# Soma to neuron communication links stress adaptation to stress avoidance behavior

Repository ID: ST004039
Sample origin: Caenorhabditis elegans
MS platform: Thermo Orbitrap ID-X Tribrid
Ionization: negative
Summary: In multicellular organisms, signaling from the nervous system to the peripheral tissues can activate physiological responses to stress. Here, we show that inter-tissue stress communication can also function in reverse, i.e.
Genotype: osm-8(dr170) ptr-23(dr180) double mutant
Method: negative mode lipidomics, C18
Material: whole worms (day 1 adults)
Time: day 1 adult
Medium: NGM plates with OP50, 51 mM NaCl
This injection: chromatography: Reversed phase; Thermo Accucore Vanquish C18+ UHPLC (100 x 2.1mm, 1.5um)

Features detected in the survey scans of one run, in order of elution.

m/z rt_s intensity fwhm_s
700.6287 1144 2.1e5 6
1004.7671 1144 8.6e4 9
349.1500 1144 5.5e4 126
387.2384 1144 4.9e4 114
726.6611 1145 3.6e5 11
994.7826 1145 3.2e5 8
1495.9641 1145 9.9e4 14
533.2965 1145 8.2e4 110
709.5982 1145 7.3e4 17
966.7509 1145 5.7e4 17
922.3999 1147 3.6e5 6
884.4540 1147 3.1e5 6
766.4860 1147 8.7e4 9
666.6402 1147 6.5e4 6
353.1601 1147 5.3e4 95
591.3021 1147 5.2e4 50
800.6761 1148 3.6e5 11
686.5569 1148 3.3e5 6
659.5383 1148 3.1e5 6
745.5980 1148 2.5e5 6
968.7658 1148 1.5e5 8
253.1082 1148 9.7e4 78
341.1965 1148 7.8e4 128
747.4780 1148 5.3e4 12
385.2956 1148 5.0e4 37
469.2287 1148 4.4e4 43
711.6247 1150 3.7e5 6
792.6319 1150 1.7e5 11
852.6902 1150 9.6e4 15
334.1588 1150 6.9e4 20
425.3268 1150 4.8e4 141
339.2537 1150 4.4e4 134
773.6614 1151 3.2e5 9
746.6428 1151 1.6e5 14
964.7722 1151 1.5e5 6
383.2799 1151 5.6e4 144
854.6628 1153 2.4e5 6
760.4858 1154 1.8e5 11
992.7670 1154 7.6e4 9
535.3121 1154 4.7e4 67
954.7515 1156 1.4e5 8
1042.7826 1156 7.1e4 9
773.4933 1157 3.7e5 12
313.0783 1157 1.8e5 5
1008.7980 1157 1.7e5 8
679.5876 1157 8.1e4 12
267.1237 1157 7.2e4 122
485.2388 1157 4.3e4 55
982.7828 1159 2.8e5 6
990.7881 1159 1.1e5 5
383.2435 1159 5.2e4 70
966.7880 1160 1.7e5 8
403.1604 1160 4.3e4 78
728.6323 1162 4.0e5 6
880.6789 1162 9.1e4 6
783.6345 1162 6.5e4 9
443.2648 1162 6.0e4 93
367.2486 1162 5.2e4 85
427.2333 1162 4.3e4 108
1006.7828 1164 2.6e5 11
756.6994 1164 1.2e5 5
980.7669 1165 1.8e5 14
868.6783 1165 1.5e5 6
931.7590 1165 1.0e5 9
435.2595 1165 4.4e4 75
365.2669 1167 1.9e5 180
767.4935 1167 6.0e4 11
272.1219 1167 5.2e4 104
457.2074 1167 4.6e4 70
740.6767 1168 3.6e5 8
978.7880 1168 1.5e5 8
258.0230 1168 4.7e4 9
952.7720 1170 1.1e5 8
1018.7823 1170 1.0e5 9
1497.9794 1170 7.5e4 12
283.2559 1170 5.1e4 29
842.6630 1171 2.3e5 8
981.7711 1171 1.4e5 14
680.6550 1171 1.1e5 6
549.2913 1171 4.7e4 70
391.2333 1171 4.6e4 52
494.5021 1171 4.4e4 9
787.6772 1173 2.0e5 6
273.1706 1173 4.7e4 152
980.8033 1174 1.9e5 8
313.0783 1174 1.7e5 6
501.2702 1174 6.1e4 91
515.2857 1174 4.7e4 104
761.4934 1176 1.3e5 12
945.7739 1176 6.7e4 14
325.2746 1176 4.5e4 78
992.8035 1177 1.8e5 14
954.7875 1177 1.5e5 15
723.6140 1177 1.4e5 8
957.7732 1177 5.6e4 9
413.2904 1177 4.4e4 99
774.5008 1179 2.0e5 11
1022.8138 1180 2.0e5 6
339.1808 1180 4.4e4 87
270.2154 1180 4.4e4 86
